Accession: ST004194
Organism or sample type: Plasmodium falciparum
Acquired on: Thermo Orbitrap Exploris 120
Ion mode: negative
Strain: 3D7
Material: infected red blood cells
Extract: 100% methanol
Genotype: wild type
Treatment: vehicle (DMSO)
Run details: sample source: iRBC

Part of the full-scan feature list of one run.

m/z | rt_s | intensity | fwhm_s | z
165.019 | 606 | 1.2e6 | 27 | -
191.056 | 606 | 7.1e5 | 15 | -
569.265 | 608 | 4.0e6 | 4 | 1
194.906 | 608 | 1.6e6 | 4 | -
116.929 | 608 | 1.4e6 | 4 | -
180.067 | 609 | 2.5e6 | 15 | 1
179.056 | 612 | 5.7e6 | 16 | 1
246.062 | 614 | 4.4e6 | 14 | 1
165.019 | 614 | 1.1e6 | 10 | -
116.929 | 616 | 1.1e6 | 5 | -
346.056 | 619 | 8.1e6 | 16 | 1
91.022 | 619 | 1.4e6 | 7 | -
121.041 | 621 | 1.2e6 | 5 | -
1009.165 | 621 | 9.2e5 | 13 | 1
662.102 | 624 | 2.0e7 | 16 | 1
540.054 | 624 | 6.6e6 | 16 | 1
993.657 | 624 | 2.0e6 | 12 | 2
73.568 | 624 | 9.9e5 | 13 | -
91.022 | 625 | 1.3e6 | 11 | -
121.041 | 626 | 1.8e6 | 13 | -
165.019 | 626 | 1.1e6 | 8 | -
488.236 | 630 | 7.4e5 | 14 | 1
116.929 | 631 | 9.8e5 | 5 | -
231.099 | 635 | 3.3e6 | 11 | 1
471.105 | 636 | 2.0e6 | 13 | 1
89.024 | 636 | 1.7e6 | 5 | -
94.981 | 637 | 2.6e6 | 13 | -
91.022 | 638 | 1.5e6 | 5 | -
245.078 | 638 | 1.2e6 | 14 | 1
514.325 | 639 | 5.8e6 | 17 | 1
487.306 | 639 | 2.4e6 | 16 | 1
663.086 | 640 | 9.2e5 | 12 | 1
569.265 | 641 | 1.6e6 | 11 | 1
195.051 | 645 | 1.5e7 | 15 | 1
275.089 | 646 | 1.8e6 | 13 | 1
165.019 | 646 | 1.6e6 | 27 | 1
291.200 | 646 | 1.1e6 | 35 | -
217.048 | 646 | 9.0e5 | 12 | 1
181.072 | 647 | 1.3e7 | 14 | 1
371.137 | 647 | 5.6e6 | 12 | 1
370.140 | 647 | 1.3e6 | 12 | -
165.040 | 648 | 1.5e6 | 15 | 1
385.116 | 648 | 1.4e6 | 12 | 1
328.058 | 648 | 1.1e6 | 17 | -
249.055 | 648 | 8.8e5 | 12 | 1
459.263 | 650 | 1.8e6 | 14 | 1
473.279 | 650 | 1.3e6 | 14 | -
277.184 | 651 | 1.7e6 | 35 | 1
306.076 | 653 | 7.3e7 | 16 | 1
613.160 | 653 | 5.6e6 | 10 | 1
94.981 | 653 | 2.8e6 | 17 | -
635.143 | 653 | 1.5e6 | 12 | 1
305.045 | 654 | 7.9e5 | 12 | -
91.022 | 655 | 1.4e6 | 6 | -
231.062 | 656 | 2.7e6 | 12 | 1
188.056 | 656 | 8.5e5 | 13 | 1
261.073 | 658 | 1.7e7 | 10 | 1
96.970 | 658 | 1.1e6 | 4 | -
146.046 | 659 | 8.2e5 | 5 | -
182.059 | 660 | 1.1e6 | 4 | -
91.022 | 661 | 1.2e6 | 17 | -
489.143 | 661 | 1.1e6 | 8 | 1
134.895 | 662 | 2.0e6 | 3 | -
96.970 | 663 | 4.8e6 | 5 | -
118.051 | 664 | 1.6e6 | 14 | 1
182.059 | 665 | 2.0e6 | 5 | 1
244.059 | 666 | 2.7e6 | 12 | 1
89.024 | 666 | 1.8e6 | 27 | -
197.808 | 667 | 4.3e7 | 4 | 1
195.811 | 667 | 3.4e7 | 4 | -
201.802 | 667 | 4.2e6 | 4 | 1
168.043 | 667 | 2.4e6 | 5 | -
193.816 | 667 | 1.6e6 | 6 | -
246.062 | 668 | 1.7e7 | 16 | 1
228.051 | 668 | 1.3e6 | 15 | 1
367.105 | 669 | 1.0e6 | 11 | 1
167.837 | 669 | 8.5e5 | 35 | -
146.046 | 670 | 2.4e7 | 4 | -
134.895 | 670 | 1.2e7 | 5 | -
96.970 | 670 | 1.1e7 | 7 | -
160.842 | 670 | 6.1e6 | 4 | -
162.839 | 670 | 5.5e6 | 4 | -
136.892 | 670 | 3.5e6 | 6 | -
168.043 | 670 | 2.6e6 | 8 | 1
164.836 | 670 | 1.6e6 | 4 | -
135.895 | 670 | 1.3e6 | 5 | -
169.834 | 670 | 1.0e6 | 35 | -
247.094 | 671 | 4.5e6 | 13 | 1
218.036 | 671 | 3.0e6 | 11 | 1
132.868 | 672 | 1.2e6 | 36 | -
383.100 | 672 | 7.8e5 | 12 | 1
487.306 | 673 | 4.5e7 | 41 | 1
89.024 | 673 | 2.5e6 | 6 | -
96.970 | 674 | 1.3e7 | 3 | -
128.035 | 675 | 2.1e6 | 6 | -
171.006 | 676 | 1.5e6 | 3 | -
329.112 | 676 | 1.1e6 | 10 | 1
215.033 | 677 | 4.1e7 | 26 | 1
195.051 | 677 | 1.3e7 | 20 | 1
89.024 | 677 | 2.9e6 | 4 | -
102.056 | 677 | 1.4e6 | 7 | -
300.120 | 677 | 7.6e5 | 12 | 1
146.046 | 677 | 5.8e7 | 13 | 1
385.234 | 677 | 3.4e6 | 30 | -
128.035 | 678 | 2.4e6 | 11 | 1
203.067 | 678 | 8.0e5 | 12 | -
315.081 | 678 | 8.0e5 | 9 | 1
135.895 | 679 | 9.4e5 | 4 | -
96.970 | 680 | 1.5e7 | 6 | -
171.006 | 680 | 1.5e7 | 5 | -
89.024 | 680 | 3.4e6 | 4 | 1
426.022 | 680 | 1.9e6 | 14 | -
277.184 | 680 | 1.5e6 | 26 | 1
117.019 | 680 | 1.5e6 | 5 | -
185.057 | 680 | 7.8e5 | 13 | 1
98.967 | 681 | 5.5e6 | 15 | -
523.077 | 681 | 1.2e6 | 12 | 1
291.200 | 681 | 1.1e6 | 25 | 1
372.222 | 681 | 1.0e6 | 28 | -
386.238 | 681 | 7.3e5 | 27 | 1
318.060 | 682 | 1.2e6 | 8 | 1
429.058 | 682 | 1.0e6 | 12 | 1
78.959 | 682 | 9.3e5 | 27 | -
171.006 | 683 | 1.6e7 | 6 | 1
293.176 | 683 | 3.7e6 | 31 | 1
132.030 | 683 | 1.2e6 | 3 | -
329.153 | 683 | 1.1e6 | 26 | 1
211.001 | 683 | 8.5e5 | 11 | -
134.895 | 684 | 2.2e6 | 7 | -
298.070 | 685 | 7.2e6 | 10 | 1
343.020 | 685 | 1.0e6 | 8 | -
197.808 | 686 | 2.7e7 | 6 | -
195.811 | 686 | 2.1e7 | 5 | -
713.474 | 686 | 1.6e7 | 25 | 1
96.970 | 686 | 1.5e7 | 6 | 1
199.805 | 686 | 1.3e7 | 6 | 1
421.211 | 686 | 1.6e6 | 28 | -
275.054 | 686 | 1.4e6 | 22 | -
193.816 | 686 | 1.1e6 | 6 | -
79.276 | 686 | 7.4e5 | 18 | -
145.062 | 687 | 8.5e6 | 11 | 1
160.842 | 687 | 6.1e6 | 5 | 1
371.219 | 687 | 5.0e6 | 29 | -
164.836 | 687 | 1.8e6 | 6 | 1
135.895 | 687 | 8.4e5 | 7 | -
154.062 | 687 | 7.1e5 | 26 | -
606.075 | 687 | 2.4e6 | 13 | 1
117.019 | 687 | 2.2e6 | 7 | 1
322.055 | 687 | 1.7e6 | 25 | -
134.895 | 688 | 8.3e6 | 6 | -
136.892 | 688 | 2.4e6 | 7 | -
112.986 | 688 | 1.1e6 | 25 | -
237.124 | 688 | 9.9e5 | 28 | 1
324.052 | 688 | 7.2e5 | 27 | -
267.072 | 689 | 9.6e5 | 14 | 1
132.030 | 690 | 3.0e7 | 11 | 1
96.970 | 690 | 1.2e7 | 5 | -
323.029 | 690 | 6.2e6 | 12 | 1
243.099 | 690 | 4.8e6 | 13 | 1
89.024 | 690 | 4.1e6 | 12 | -
88.040 | 691 | 1.1e6 | 15 | -
261.038 | 694 | 6.4e6 | 10 | 1
98.967 | 694 | 3.7e6 | 5 | -
261.138 | 694 | 3.2e6 | 33 | 1
193.035 | 694 | 7.2e5 | 14 | 1
197.808 | 696 | 4.7e7 | 4 | 1
195.811 | 696 | 3.7e7 | 4 | -
134.895 | 696 | 1.4e7 | 5 | -
162.839 | 696 | 7.6e6 | 4 | 1
160.842 | 696 | 7.5e6 | 4 | -
201.802 | 696 | 4.6e6 | 4 | -
136.892 | 696 | 4.1e6 | 5 | -
232.046 | 696 | 2.5e6 | 10 | 1
259.022 | 696 | 2.2e6 | 11 | 1
193.816 | 696 | 2.1e6 | 3 | -
135.895 | 696 | 1.4e6 | 5 | -
131.046 | 697 | 8.3e5 | 4 | -
483.185 | 698 | 2.1e6 | 13 | -
347.040 | 699 | 2.0e6 | 13 | 1
89.024 | 702 | 3.8e6 | 42 | -
131.046 | 704 | 2.7e6 | 12 | 1
229.083 | 706 | 1.9e7 | 13 | 1
286.079 | 706 | 1.4e6 | 18 | 1
203.067 | 707 | 8.5e5 | 10 | 1
165.019 | 707 | 7.7e5 | 57 | -
117.019 | 708 | 2.1e6 | 21 | -
147.030 | 710 | 6.6e6 | 11 | 1
140.012 | 714 | 1.4e6 | 12 | -
514.325 | 717 | 6.1e6 | 20 | 1
740.493 | 717 | 7.5e5 | 18 | -
94.981 | 718 | 3.1e6 | 32 | -
225.161 | 718 | 2.5e6 | 24 | -
194.906 | 718 | 1.4e6 | 11 | -
569.265 | 718 | 1.2e6 | 6 | 1
739.498 | 718 | 8.6e5 | 20 | -
317.058 | 718 | 7.4e5 | 10 | -
757.424 | 719 | 1.0e6 | 14 | 1
531.255 | 720 | 7.8e6 | 15 | 1
451.329 | 720 | 6.8e6 | 17 | 1
513.329 | 720 | 2.0e6 | 17 | -
677.497 | 720 | 1.9e6 | 19 | 1
104.035 | 721 | 2.7e6 | 6 | 1
96.970 | 722 | 2.7e6 | 4 | -
80.917 | 723 | 9.2e5 | 16 | -
78.919 | 723 | 8.9e5 | 17 | -
78.959 | 723 | 7.5e5 | 4 | -
96.970 | 726 | 2.4e7 | 4 | -
78.959 | 727 | 5.7e6 | 5 | -
276.988 | 727 | 7.8e5 | 8 | 1
196.895 | 729 | 5.9e6 | 4 | -
445.053 | 729 | 1.1e6 | 12 | 1
96.971 | 729 | 7.8e5 | 4 | -
176.936 | 729 | 7.5e6 | 8 | -
292.923 | 729 | 3.6e6 | 7 | -
314.905 | 729 | 2.0e6 | 10 | -
412.882 | 729 | 1.5e6 | 9 | -
532.841 | 729 | 1.1e6 | 9 | -
434.864 | 729 | 1.1e6 | 11 | -
630.818 | 729 | 9.5e5 | 7 | -
96.970 | 730 | 3.8e7 | 6 | -
194.947 | 730 | 1.2e7 | 8 | -
78.959 | 730 | 7.2e6 | 10 | -
652.800 | 730 | 1.2e6 | 10 | 1
336.887 | 730 | 1.2e6 | 13 | -
216.928 | 731 | 2.4e6 | 13 | -
554.823 | 732 | 1.2e6 | 11 | -
198.918 | 732 | 1.0e6 | 13 | -
674.782 | 732 | 8.6e5 | 11 | -
456.846 | 733 | 1.0e6 | 13 | -
576.805 | 734 | 1.1e6 | 13 | -
478.828 | 734 | 8.6e5 | 8 | -
238.910 | 735 | 1.1e6 | 15 | -
136.962 | 735 | 1.0e6 | 15 | -
598.787 | 735 | 7.6e5 | 7 | -
145.014 | 736 | 6.9e6 | 6 | 1
101.024 | 736 | 2.8e6 | 7 | 1
118.952 | 736 | 1.8e6 | 15 | -
133.014 | 736 | 1.4e6 | 5 | -
158.944 | 737 | 1.0e6 | 15 | -
260.892 | 737 | 9.8e5 | 9 | -
402.833 | 737 | 7.2e5 | 7 | -
544.774 | 737 | 7.2e5 | 5 | -
514.324 | 739 | 2.6e6 | 8 | 1
487.306 | 739 | 1.1e6 | 8 | 1
100.986 | 739 | 2.9e6 | 8 | -
224.916 | 739 | 1.3e6 | 17 | -
264.908 | 740 | 8.6e5 | 16 | -
436.844 | 742 | 8.1e5 | 16 | 1
370.872 | 743 | 8.3e5 | 17 | -
564.791 | 743 | 7.3e5 | 11 | 1
100.986 | 744 | 4.6e6 | 5 | -
670.755 | 744 | 7.3e5 | 10 | 1
396.861 | 745 | 8.2e5 | 12 | -
100.986 | 749 | 6.3e6 | 5 | -
116.929 | 749 | 1.0e6 | 3 | -
194.906 | 749 | 9.5e5 | 3 | -
166.957 | 750 | 1.5e6 | 9 | -
184.968 | 753 | 3.3e6 | 9 | -
80.012 | 756 | 1.4e6 | 16 | -
100.986 | 757 | 8.1e6 | 6 | -
184.968 | 764 | 5.1e6 | 11 | -
100.986 | 767 | 1.1e7 | 12 | -
824.725 | 767 | 3.9e6 | 55 | -
685.775 | 767 | 1.7e6 | 61 | 1
612.797 | 769 | 5.9e6 | 44 | -
897.703 | 770 | 7.8e5 | 56 | -
718.761 | 770 | 2.9e6 | 60 | -
293.920 | 770 | 9.4e5 | 28 | -
652.789 | 770 | 8.5e5 | 41 | 1
359.891 | 770 | 8.0e5 | 30 | -
253.927 | 770 | 7.1e5 | 34 | -
100.986 | 771 | 1.2e7 | 9 | 1
188.939 | 771 | 9.9e6 | 35 | -
206.950 | 771 | 6.0e6 | 39 | 1
144.975 | 771 | 1.5e6 | 48 | -
791.739 | 771 | 9.4e5 | 59 | -
228.932 | 772 | 2.9e7 | 39 | -
400.868 | 772 | 2.0e7 | 37 | 1
334.896 | 772 | 1.8e7 | 37 | 1
294.904 | 772 | 1.2e7 | 37 | -
268.924 | 772 | 8.1e6 | 37 | 1
440.860 | 772 | 7.8e6 | 36 | 1
347.886 | 772 | 6.9e6 | 33 | 1
312.914 | 772 | 6.0e6 | 37 | -
367.882 | 772 | 5.9e6 | 38 | -
506.832 | 772 | 5.3e6 | 37 | 1
546.825 | 772 | 3.1e6 | 37 | 1
930.690 | 772 | 2.3e6 | 57 | 1
665.779 | 772 | 1.9e6 | 64 | -
579.811 | 772 | 1.2e6 | 57 | -
202.953 | 772 | 8.6e5 | 35 | -
754.082 | 772 | 7.3e5 | 54 | -
122.968 | 773 | 1.4e7 | 18 | -
632.793 | 773 | 1.6e6 | 61 | -
140.978 | 774 | 8.7e6 | 43 | -
162.960 | 774 | 8.3e6 | 43 | 1
184.968 | 774 | 5.9e6 | 10 | 1
80.012 | 774 | 1.8e6 | 40 | -
314.900 | 774 | 7.1e5 | 30 | -
100.986 | 775 | 1.0e7 | 7 | -
184.968 | 777 | 5.6e6 | 5 | -
166.957 | 777 | 3.0e6 | 26 | -
559.814 | 777 | 1.6e6 | 59 | -
983.672 | 777 | 7.1e5 | 54 | -
771.743 | 778 | 1.3e6 | 59 | -
908.705 | 778 | 8.0e5 | 53 | 1
1036.654 | 778 | 7.9e5 | 58 | -
738.757 | 780 | 1.4e6 | 58 | -
122.968 | 782 | 1.2e7 | 15 | -
166.957 | 782 | 2.8e6 | 15 | -
100.986 | 783 | 1.0e7 | 11 | -
877.708 | 783 | 8.4e5 | 54 | 1
179.056 | 785 | 1.1e6 | 13 | -
844.720 | 785 | 7.5e5 | 60 | -
116.929 | 786 | 4.6e6 | 4 | -
194.906 | 786 | 1.5e6 | 4 | -
144.975 | 796 | 1.0e6 | 17 | -
100.986 | 797 | 7.0e6 | 5 | -
122.968 | 797 | 6.6e6 | 6 | -
91.022 | 801 | 1.3e6 | 143 | -
116.929 | 804 | 2.1e6 | 4 | -
194.906 | 817 | 3.7e6 | 4 | -
116.929 | 817 | 2.4e6 | 8 | -
194.906 | 825 | 4.9e6 | 4 | -
116.929 | 825 | 2.7e6 | 4 | -
569.265 | 825 | 1.1e6 | 5 | 1
195.906 | 825 | 7.5e5 | 4 | -
94.981 | 829 | 2.5e6 | 5 | -
116.929 | 836 | 1.4e6 | 4 | -
96.960 | 836 | 1.3e6 | 7 | -
133.014 | 838 | 2.6e6 | 21 | 1
189.040 | 838 | 7.5e5 | 24 | 1
514.325 | 842 | 6.7e6 | 29 | 1
94.981 | 842 | 2.9e6 | 18 | -
487.306 | 845 | 2.3e6 | 29 | 1
94.981 | 851 | 2.8e6 | 9 | -
513.329 | 852 | 2.4e6 | 90 | -
116.960 | 856 | 3.9e6 | 8 | -
160.949 | 856 | 1.4e6 | 7 | -
94.981 | 858 | 2.1e6 | 5 | -
95.986 | 859 | 2.5e6 | 7 | -
91.022 | 859 | 1.0e6 | 7 | 1
451.329 | 863 | 1.0e7 | 70 | 1
154.915 | 864 | 1.3e6 | 6 | -
739.498 | 864 | 8.4e5 | 85 | 1
160.949 | 866 | 2.8e6 | 10 | -
677.497 | 866 | 2.7e6 | 44 | 1
72.970 | 867 | 2.9e6 | 14 | -
91.022 | 867 | 1.1e6 | 14 | -
95.986 | 868 | 4.4e6 | 5 | -
374.773 | 869 | 1.5e6 | 32 | 1
292.828 | 870 | 2.1e6 | 28 | 1
236.861 | 870 | 6.8e6 | 22 | 1
198.905 | 870 | 1.4e6 | 22 | -
336.817 | 870 | 1.1e6 | 26 | -
512.685 | 870 | 7.8e5 | 34 | 1
430.740 | 870 | 7.2e5 | 33 | -
116.960 | 871 | 7.4e6 | 11 | 1
95.986 | 871 | 4.7e6 | 8 | 1
160.949 | 871 | 3.0e6 | 14 | 1
139.976 | 871 | 1.9e6 | 25 | -
154.915 | 871 | 1.4e6 | 13 | -
116.960 | 876 | 6.7e6 | 5 | -
94.981 | 883 | 2.2e6 | 4 | -
91.022 | 887 | 1.2e6 | 11 | -
91.022 | 892 | 1.1e6 | 9 | -
94.981 | 894 | 3.1e6 | 14 | -
514.324 | 898 | 3.2e6 | 28 | 1
487.306 | 898 | 1.7e6 | 37 | 1
94.981 | 899 | 3.5e6 | 7 | -
225.161 | 899 | 2.7e6 | 121 | 1
194.906 | 904 | 1.2e6 | 5 | -
385.234 | 907 | 1.8e6 | 36 | 1
91.022 | 909 | 1.1e6 | 13 | -
94.981 | 910 | 3.7e6 | 4 | -
94.981 | 912 | 3.3e6 | 5 | -
89.024 | 913 | 1.3e6 | 13 | -
318.858 | 913 | 1.3e6 | 8 | -
91.022 | 918 | 1.0e6 | 17 | -
116.929 | 920 | 1.5e6 | 9 | -
189.040 | 922 | 1.2e6 | 19 | 1
133.014 | 923 | 1.6e6 | 71 | 1
194.906 | 924 | 3.3e6 | 23 | -
191.020 | 925 | 3.0e6 | 12 | 1
238.892 | 927 | 2.4e7 | 6 | 1
260.874 | 927 | 1.2e6 | 10 | -
96.960 | 927 | 1.1e6 | 7 | -
316.869 | 927 | 1.1e6 | 6 | -
478.791 | 927 | 9.2e5 | 6 | -
94.981 | 934 | 2.9e6 | 6 | -
116.929 | 936 | 2.4e6 | 7 | -
91.022 | 938 | 8.8e5 | 15 | -
116.929 | 940 | 8.4e5 | 14 | -
94.981 | 944 | 3.1e6 | 6 | -
451.329 | 949 | 2.3e6 | 25 | 1
145.098 | 949 | 2.0e6 | 10 | -
513.329 | 949 | 7.2e5 | 24 | -
94.981 | 951 | 3.3e6 | 6 | -
91.022 | 951 | 8.9e5 | 9 | -
91.022 | 955 | 1.2e6 | 22 | -
